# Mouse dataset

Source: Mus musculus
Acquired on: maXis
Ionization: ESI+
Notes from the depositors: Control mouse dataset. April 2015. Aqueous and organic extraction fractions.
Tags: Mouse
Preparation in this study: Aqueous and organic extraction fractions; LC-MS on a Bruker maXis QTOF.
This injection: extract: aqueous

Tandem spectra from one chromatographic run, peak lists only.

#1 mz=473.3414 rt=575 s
473.3472:100.0
184.0728:22.2
347.8755:12.2
313.2021:12.0
376.4507:11.6
242.9540:11.1
344.1663:10.9
368.8858:10.8
227.8830:10.4
296.0680:10.4
294.9185:10.3
306.9012:10.3
389.9732:10.3
404.8629:10.3
460.9684:10.3
187.0020:10.1
363.4361:10.1
324.2124:10.0
441.0077:10.0
353.4250:9.8
442.9240:9.8
185.9556:9.6
338.0462:9.6
271.9643:9.5
396.9092:9.3
136.0819:9.1
228.9357:9.1
292.3233:9.1

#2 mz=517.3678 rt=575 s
517.3696:100.0
125.0011:8.9
350.8033:5.9
418.0881:5.9
343.8931:5.7
317.1948:5.5
421.6891:5.5
323.8972:5.4
370.0527:5.4
186.9040:5.4
306.3680:5.3
335.1835:5.3
341.3034:5.3
361.9769:5.3
335.9163:5.2
369.0885:5.2
380.0311:5.2
449.5118:5.2
93.0720:5.1
361.9504:5.1
308.0144:5.0
419.2365:5.0
279.0767:4.9
365.7803:4.9
367.0724:4.9
376.9993:4.9
386.1938:4.9
437.9079:4.9

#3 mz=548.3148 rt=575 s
184.0729:100.0
487.2800:20.6
461.2591:12.0
104.1093:11.8
139.1127:10.4
341.3101:9.7
151.1091:8.6
488.2857:7.7
489.2908:7.4
501.2231:7.4
233.0607:7.2
546.3566:6.6
370.9414:6.4
393.8818:6.4
409.0826:6.4
478.8546:6.4
124.9975:6.3
340.2343:6.2
395.0993:6.2
98.9845:6.1
147.1192:5.9
214.9253:5.8
165.1330:5.7
201.0975:5.7
304.0836:5.7
443.2592:5.7
428.1012:5.6
157.1002:5.6

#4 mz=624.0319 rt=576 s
622.0293:100.0
540.0055:16.4
477.9912:6.9
558.0178:5.8
624.0361:4.3
455.9818:4.3
393.9727:3.8
413.9779:3.5
475.9928:3.1
331.9551:2.4
457.9900:2.3
351.9605:2.3
415.9676:2.1

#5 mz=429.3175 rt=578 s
429.3183:100.0
260.0937:5.8
260.9353:5.5
226.8834:5.4
231.9628:5.3
333.4001:5.3
341.9726:5.3
369.0881:5.3
227.0528:5.3
347.0963:5.3
248.0052:5.2
345.8775:5.2
262.9808:5.1
281.9497:5.1
339.2268:5.1
366.9500:5.1
148.0759:5.0
153.0331:5.0
365.1223:5.0
218.9410:4.9
272.9331:4.9
357.6802:4.9
163.0129:4.8
287.0117:4.8
185.0446:4.8
196.8581:4.8
234.9276:4.8
327.0889:4.8

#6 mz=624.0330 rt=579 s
622.0288:100.0
540.0062:14.4
558.0168:5.4
477.9883:4.9
624.0328:3.5
184.0706:3.3
393.9760:3.2
415.9712:3.0
475.9939:2.8
455.9863:2.7

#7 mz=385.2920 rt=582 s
385.2913:100.0
313.0540:18.4
360.2458:16.8
258.9940:14.6
318.9694:13.5
269.1064:13.3
295.9172:13.1
247.9521:12.9
190.9965:12.0
177.2157:11.8
278.3289:11.8
267.0274:11.6
352.8301:11.6
251.1243:11.3
266.2994:11.3
260.1676:11.1
367.1827:11.1
132.0082:10.9
249.0690:10.9
278.0800:10.9
286.9377:10.9
104.1045:10.7
215.0186:10.7
133.0321:10.3
193.0346:10.3
313.3604:10.3
239.8647:10.2
260.9451:10.2

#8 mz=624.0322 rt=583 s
622.0287:100.0
540.0065:19.5
558.0141:5.9
477.9914:4.9
624.0345:4.3
393.9680:3.9
331.9540:3.3
413.9763:3.0
475.9958:2.8
415.9729:2.5
455.9893:2.4
457.9859:2.2
351.9577:2.2

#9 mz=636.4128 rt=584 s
184.0724:100.0
341.3146:19.0
185.0746:11.2
469.6875:10.8
401.4819:10.4
293.9178:9.6
374.7958:9.4
135.0038:9.0
430.3110:9.0
229.0561:8.8
314.2206:8.6
489.1744:8.6
553.1572:8.5
396.1758:8.4
479.2507:8.4
128.0569:8.1
234.0592:8.1
228.1293:8.0
470.9781:8.0
505.5609:8.0
556.4105:8.0
222.9855:7.8
400.9318:7.8
571.4775:7.8
525.2233:7.7
194.0230:7.6
366.8015:7.6
399.9958:7.6

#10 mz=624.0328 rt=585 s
622.0289:100.0
540.0044:12.3
477.9912:6.4
455.9877:4.7
558.0139:4.1
393.9700:3.7
624.0321:3.7
475.9942:3.1
413.9724:2.6
415.9711:2.1

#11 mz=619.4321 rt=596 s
540.0038:100.0
477.9898:49.1
184.0724:48.1
619.4362:42.3
558.0173:30.5
475.9954:26.2
393.9740:20.5
415.9713:15.5
455.9906:15.2
541.0037:14.1
413.9775:13.7
331.9537:12.9
274.9305:12.2
329.9539:10.9
353.9568:10.2
289.9408:9.3
267.9407:8.1
125.9944:8.0
478.9894:7.4
559.0210:6.8
290.9258:6.8
292.9214:6.8
269.9399:6.6
309.9509:5.9
456.9884:5.7
457.9800:5.6
351.9582:5.3
373.9636:5.3

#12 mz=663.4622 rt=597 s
663.4636:100.0
184.0721:87.9
622.0273:33.7
337.2725:23.2
479.3322:15.5
581.9492:14.0
550.0582:13.8
520.0774:13.4
169.1416:12.8
186.9611:12.8
415.1347:12.8
510.7787:12.6
414.0527:12.5
434.7149:12.5
286.1528:12.3
416.4617:12.3
452.1527:12.3
458.9364:12.3
385.0133:12.1
524.3708:11.9
541.4105:11.9
559.3250:11.9
249.8927:11.7
430.4486:11.7
263.2456:11.5
348.0130:11.3
570.3172:11.3
251.9482:11.1

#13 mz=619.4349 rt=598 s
540.0065:100.0
184.0730:53.9
619.4368:51.3
477.9915:39.7
393.9686:31.4
558.0209:23.1
413.9742:20.7
475.9957:17.9
455.9870:17.4
331.9533:13.9
351.9600:12.3
559.0168:10.7
457.9785:10.4
495.9860:9.3
373.9640:8.6
478.9927:8.4
267.9437:8.1
541.0114:8.0
333.9496:8.0
290.9258:7.7
349.9699:7.5
274.9349:7.3
415.9749:7.2
395.9611:7.1
289.9453:6.8
124.9987:6.7
352.9507:6.7
354.9331:6.7

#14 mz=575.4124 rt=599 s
575.4124:100.0
421.8935:10.4
341.9692:9.3
186.9258:9.1
459.0518:8.8
105.0653:8.4
133.0988:8.3
486.1330:8.3
373.9911:8.1
56.0029:8.0
353.6682:8.0
457.8458:8.0
487.9649:8.0
570.9545:7.9
263.1263:7.8
474.4269:7.8
502.3220:7.8
385.2673:7.6
470.3393:7.6
475.0851:7.6
505.0243:7.6
118.8569:7.5
352.0196:7.5
490.8929:7.5
239.2457:7.4
388.4651:7.4
228.9478:7.2
316.0863:7.2

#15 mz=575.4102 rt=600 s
575.4120:100.0
184.0740:17.7
433.1115:10.0
494.1300:9.5
530.1977:8.6
284.3478:8.5
313.2917:8.2
486.3394:8.2
342.4183:8.1
307.8816:7.9
419.4972:7.9
369.6544:7.7
376.3889:7.7
372.9372:7.6
366.1958:7.5
478.6585:7.5
480.9166:7.5
426.8419:7.4
414.9417:7.3
438.1993:7.3
480.6722:7.3
366.9465:7.2
478.3189:7.2
504.7469:7.2
391.9368:7.0
370.3704:6.9
368.9240:6.8
359.6782:6.7

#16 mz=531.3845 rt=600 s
531.3848:100.0
416.1329:13.9
388.9379:13.3
433.0651:12.6
318.3409:12.4
365.9826:11.8
148.0034:11.4
317.9182:11.4
131.0357:11.1
371.8388:11.1
379.8455:10.9
379.3368:10.8
382.9672:10.8
475.3636:10.6
452.9954:10.4
453.9956:10.4
419.2282:10.3
461.4897:10.3
350.1884:10.1
252.8747:9.9
361.9048:9.9
418.8982:9.9
352.9723:9.8
225.0168:9.6
328.8950:9.6
204.9826:9.5
344.8865:9.5
381.9111:9.5

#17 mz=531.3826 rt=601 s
531.3844:100.0
337.7863:13.0
477.4661:12.0
353.8328:11.9
304.8961:11.6
331.8320:11.6
333.9384:11.6
221.9819:11.2
327.1791:11.2
195.9629:11.1
326.9056:10.7
225.1481:10.4
363.7890:10.4
285.8835:10.1
380.0154:9.9
172.9916:9.7
258.0181:9.7
449.4146:9.7
450.6517:9.7
452.7793:9.7
341.2540:9.6
447.1350:9.6
469.9573:9.6
294.9765:9.2
338.3445:9.2
368.0834:9.2
470.1665:9.2
475.1163:9.2

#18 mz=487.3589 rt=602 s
487.3610:100.0
184.0703:24.8
379.1917:16.3
214.0770:14.0
383.1450:13.7
322.3659:11.6
469.1744:11.3
343.9004:11.2
408.0205:11.2
282.1806:10.9
293.9588:10.6
381.3551:10.4
267.9943:10.2
317.8756:10.2
413.9110:10.2
337.2671:10.1
425.3301:10.1
175.1500:9.8
293.2120:9.8
385.8808:9.8
154.9497:9.6
138.9174:9.5
306.8976:9.5
350.9598:9.5
302.9493:9.2
468.1361:9.2
307.1138:9.0
382.8958:8.9

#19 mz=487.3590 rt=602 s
487.3587:100.0
184.0701:15.3
383.1523:14.8
327.0819:8.9
323.9579:8.8
227.8889:8.6
322.0050:8.4
134.9998:8.2
330.9555:8.0
350.9746:8.0
371.0639:7.9
318.9801:7.8
310.3695:7.6
332.9644:7.6
339.3060:7.6
438.0534:7.6
232.9734:7.4
236.8933:7.4
328.9527:7.4
336.8725:7.4
371.6660:7.4
247.0191:7.2
358.9915:7.2
388.1555:7.2
229.0772:6.9
275.6923:6.9
337.9400:6.8
399.9481:6.7

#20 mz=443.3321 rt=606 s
443.3312:100.0
319.1891:12.3
401.1456:11.0
345.4192:10.0
192.9684:9.9
230.9155:9.5
90.9813:9.4
367.1831:9.4
344.3880:9.2
149.0076:8.8
211.0278:8.8
255.9636:8.8
336.9239:8.8
196.9394:8.7
232.9311:8.6
385.0097:8.6
341.2023:8.3
317.8191:8.1
357.1728:8.1
400.8803:8.1
148.9735:7.9
180.0168:7.9
240.0622:7.9
261.0048:7.9
287.1066:7.9
305.9189:7.9
307.1000:7.9
438.8372:7.9

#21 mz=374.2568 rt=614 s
319.1932:100.0
337.2041:86.7
131.0007:43.5
338.2033:31.5
320.1915:30.5
149.0104:22.7
263.2328:20.2
197.1199:17.4
206.1223:15.6
112.0230:14.1
95.0822:13.3
355.2117:12.5
374.2540:11.3
245.2324:10.7
223.0498:10.5
243.1405:10.1
109.0977:9.9
112.9910:9.1
231.0726:8.6
237.0894:8.0
175.1736:7.8
119.0826:7.3
180.8721:7.1
198.1224:7.1
134.1317:7.0
301.0784:7.0
98.9832:6.9
298.9858:6.9

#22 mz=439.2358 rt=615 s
337.2034:100.0
319.1922:96.1
320.1985:17.5
338.2041:17.4
355.2175:11.2
393.2261:8.4
268.9922:5.8
184.0741:5.6
436.0980:5.6
370.0105:5.5
212.9080:5.5
327.8744:5.3
376.1107:5.1
376.2151:5.1
127.0028:5.1
335.1943:5.1
337.2672:5.1
200.9761:5.0
309.2136:5.0
397.1947:5.0
243.0967:4.9
275.9899:4.9
419.1916:4.9
225.1034:4.8
279.1232:4.8
377.1963:4.8
232.0418:4.7
251.9830:4.5

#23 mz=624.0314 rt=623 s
622.0289:100.0
540.0066:13.9
558.0177:5.5
477.9909:4.7
475.9948:3.5
413.9742:3.4
455.9867:3.2
393.9725:2.9
541.0103:2.8
624.0321:2.6
457.9850:2.2
415.9751:2.2

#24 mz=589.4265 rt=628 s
589.4258:100.0
546.3865:10.4
506.3894:9.1
318.1845:8.8
355.7073:8.8
499.9029:8.3
258.1205:7.9
358.1136:7.9
451.2478:7.9
291.1913:7.7
463.0774:7.7
493.0250:7.7
214.9137:7.6
324.2232:7.6
395.6534:7.6
333.1316:7.4
313.2032:7.2
290.9196:7.0
97.9952:6.8
241.9686:6.8
459.1669:6.8
327.6945:6.7
361.0498:6.7
414.0893:6.7
379.7751:6.6
395.0202:6.6
426.6612:6.6
103.9767:6.5

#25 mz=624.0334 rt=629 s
622.0289:100.0
540.0056:11.0
477.9892:5.8
558.0184:4.7
393.9720:3.2
624.0322:2.8
475.9906:2.8
541.0085:2.3
455.9837:2.2
413.9805:2.2

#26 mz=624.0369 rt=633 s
622.0294:100.0
540.0074:15.9
393.9731:4.8
477.9857:4.7
558.0197:4.1
413.9803:4.0
455.9867:3.3
475.9935:3.0
541.0097:2.7
415.9716:2.7
624.0300:2.4
274.9279:2.1

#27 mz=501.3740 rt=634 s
501.3735:100.0
429.2466:15.7
211.0215:10.3
397.1417:9.0
295.8613:8.8
196.0995:8.6
237.8685:8.6
403.4184:8.6
348.0724:8.4
184.9121:8.3
196.8611:8.3
363.4474:8.3
304.9472:8.2
368.9675:8.0
151.1188:7.9
315.1068:7.9
414.8266:7.9
187.9584:7.8
239.0855:7.8
284.0861:7.8
310.0225:7.8
204.9626:7.6
249.1413:7.6
456.7519:7.6
219.0707:7.5
360.2484:7.5
215.1383:7.4
240.9973:7.4

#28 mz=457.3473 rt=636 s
457.3474:100.0
337.1919:13.3
271.9118:12.0
313.2062:11.5
329.2007:11.1
350.8852:10.8
207.8276:10.2
339.8672:10.0
303.1771:9.9
109.1039:9.7
129.0701:9.7
142.0951:9.7
191.1259:9.6
338.0678:9.6
227.1325:9.4
317.2018:9.3
112.9944:9.1
377.1522:9.1
224.1131:9.0
240.0960:9.0
177.0013:8.8
219.0796:8.8
394.6839:8.8
399.3037:8.8
155.0018:8.5
193.9981:8.4
261.9331:8.4
135.0067:8.2

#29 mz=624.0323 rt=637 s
622.0308:100.0
540.0073:13.9
477.9896:5.2
558.0155:4.6
455.9902:4.0
393.9691:4.0
475.9937:3.3
415.9726:2.3

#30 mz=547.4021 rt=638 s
311.1895:100.0
293.1775:97.0
312.1936:44.3
329.1964:31.8
294.1817:27.9
545.3995:19.8
330.2028:17.3
331.1945:9.9
302.1742:9.5
277.9805:8.7
120.1143:8.3
349.9576:8.3
149.0609:8.0
365.6857:8.0
413.1501:7.9
121.0322:7.8
395.2614:7.8
206.9678:7.7
337.2014:7.7
394.0634:7.7
428.9044:7.7
312.2447:7.5
347.1893:7.5
421.2191:7.5
441.1392:7.5
294.3411:7.4
402.1802:7.4
411.3277:7.3
